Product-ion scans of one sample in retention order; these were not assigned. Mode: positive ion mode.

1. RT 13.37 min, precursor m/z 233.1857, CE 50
(68.4582 : 89)
(72.4712 : 94)
(93.1923 : 100)
(230.0740 : 83)

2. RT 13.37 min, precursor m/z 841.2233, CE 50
(540.6756 : 85)
(541.6544 : 81)
(574.3218 : 82)
(654.3540 : 100)
(767.4188 : 99)

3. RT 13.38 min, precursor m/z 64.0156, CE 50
(40.7195 : 84)
(41.9119 : 69)
(43.1364 : 92)
(43.8372 : 100)
(44.1218 : 93)
(45.2167 : 83)
(45.6576 : 96)
(45.6604 : 84)
(47.5183 : 87)
(47.8935 : 100)
(47.9717 : 83)
(49.9970 : 87)
(50.5464 : 84)
(50.7474 : 86)
(53.0204 : 79)
(53.0532 : 72)
(53.0847 : 82)
(53.8900 : 82)
(56.8754 : 87)
(60.5746 : 90)
(60.9969 : 82)
(62.0127 : 76)
(62.1870 : 86)

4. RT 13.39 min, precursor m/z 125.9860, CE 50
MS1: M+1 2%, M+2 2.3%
(45.2573 : 27)
(62.3593 : 27)
(78.2977 : 26)
(84.9598 : 30)
(108.0446 : 100)

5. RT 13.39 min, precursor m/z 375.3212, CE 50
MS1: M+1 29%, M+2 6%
(119.0673 : 97)
(124.3723 : 98)
(129.1585 : 98)
(130.4712 : 87)
(131.5271 : 100)
(164.7467 : 97)
(321.0513 : 86)

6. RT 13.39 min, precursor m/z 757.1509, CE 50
(84.0806 : 89)
(86.0964 : 46)
(110.0716 : 100)
(120.0810 : 40)
(120.9886 : 30)
(129.1026 : 38)
(302.8300 : 26)

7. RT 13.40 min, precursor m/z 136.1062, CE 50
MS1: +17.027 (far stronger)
(89.0974 : 100)
(136.1062 : 27)

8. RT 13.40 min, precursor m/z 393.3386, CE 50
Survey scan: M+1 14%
(50.0981 : 23)
(60.7845 : 24)
(68.4849 : 20)
(79.7134 : 22)
(95.5140 : 21)
(268.3793 : 21)
(322.2537 : 100)

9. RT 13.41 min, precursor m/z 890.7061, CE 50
(428.2450 : 81)
(495.2639 : 76)
(503.0088 : 79)
(890.7121 : 100)

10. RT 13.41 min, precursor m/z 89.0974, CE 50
(53.8123 : 3)
(59.0596 : 13)
(59.2362 : 4)
(63.9837 : 4)
(89.0975 : 100)

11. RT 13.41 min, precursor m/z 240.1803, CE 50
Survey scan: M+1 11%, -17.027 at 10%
(94.8156 : 90)
(102.3365 : 82)
(115.6645 : 83)
(161.7723 : 100)
(193.9206 : 96)
(198.0079 : 91)

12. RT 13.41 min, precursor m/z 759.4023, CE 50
(94.4594 : 84)
(110.0715 : 100)
(122.0721 : 74)
(335.0171 : 77)

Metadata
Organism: Homo sapiens (uninfected)
Mass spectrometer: Thermo Orbitrap Exploris 240
This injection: material: red blood cells; time: 8 h; health: uninfected; dose: 41 µM; chromatography: HILIC; Atlantis Premier BEH Z-HILIC (100 x 2.1mm, 1.7um)
Title: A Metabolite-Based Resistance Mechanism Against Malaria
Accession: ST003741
